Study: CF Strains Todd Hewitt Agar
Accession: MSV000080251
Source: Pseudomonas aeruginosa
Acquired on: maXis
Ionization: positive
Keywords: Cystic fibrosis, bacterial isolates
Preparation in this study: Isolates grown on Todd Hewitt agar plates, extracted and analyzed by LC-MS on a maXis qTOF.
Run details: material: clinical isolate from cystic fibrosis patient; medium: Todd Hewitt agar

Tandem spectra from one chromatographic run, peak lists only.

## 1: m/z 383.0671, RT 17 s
strong (>30%): 203.0266
medium (5-30%): 82.9329 110.0581 118.0717 129.0874 156.0553 173.9928 177.0391 202.0431 234.0504 235.0903 255.1129
weak (<5%): 123.0511 284.0568

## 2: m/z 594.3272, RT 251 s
strong (>30%): 481.2423 594.3285
medium (5-30%): 104.0538 183.1490 186.1194 232.1267 244.1293 245.1268 284.1281 325.1934 334.1747 441.2174 469.1599 482.2435

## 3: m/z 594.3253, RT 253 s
strong (>30%): 481.2459 594.3265
medium (5-30%): 84.0465 186.1205 229.1096 229.1563 230.1148 245.1171 253.1725 263.0891 284.1230 319.0670 351.1324 391.0519

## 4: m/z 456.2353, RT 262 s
strong (>30%): 120.0786 136.0754 235.1446
medium (5-30%): 88.0376 185.1149 198.1656 217.1283 227.1170 230.1559 242.1608 318.1125 381.7129 386.1455 435.1953

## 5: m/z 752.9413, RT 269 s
strong (>30%): 360.1916 361.1961
medium (5-30%): 88.1159 211.1492 216.1382 230.1109 244.1303 245.1161 263.1427 355.1331 362.1980 393.7137 536.7989 634.3083

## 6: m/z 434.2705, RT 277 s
strong (>30%): 169.1323 197.1289 296.1927 367.2735 395.2642
medium (5-30%): 120.0877 184.1388 217.1319 245.1231 279.1726 294.1751 343.1799 376.2225 396.2624

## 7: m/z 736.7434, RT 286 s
strong (>30%): 200.1423 228.1331 344.1799 474.7467
medium (5-30%): 245.1143 296.2049 342.1805 345.1802 359.2284 368.2101 516.8058 563.8311 583.3223 584.3237

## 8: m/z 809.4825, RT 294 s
strong (>30%): 473.2733
medium (5-30%): 149.0784 167.1179 227.0989 245.1178 360.1846 474.2757 523.2748 573.3565 573.8584 623.3114 678.9560 742.3914 789.9889

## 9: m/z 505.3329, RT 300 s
strong (>30%): 505.3343
medium (5-30%): 132.0641 136.0737 151.0140 187.0208 204.1792 220.9957 226.1528 241.0818 267.1733 327.1992 343.0651 387.2470 491.8863

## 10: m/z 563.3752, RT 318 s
strong (>30%): 563.3821
medium (5-30%): 151.0048 183.1594 202.1086 219.0120 227.9718 229.1499 320.8843 376.9972 392.9296 399.2558 407.7733 467.9806 481.1540

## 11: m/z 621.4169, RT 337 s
strong (>30%): 621.4185
medium (5-30%): 113.1355 185.9487 198.9834 217.0801 258.9201 304.9377 343.0766 360.8688 403.8880 413.2624 427.4212 538.4071 540.0084

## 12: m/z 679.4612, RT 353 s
strong (>30%): 679.4614
medium (5-30%): 80.9473 118.9904 131.0019 134.9978 151.0119 286.9852 386.8292 411.0268 415.2735 422.4258 450.9024 464.7173 664.0378
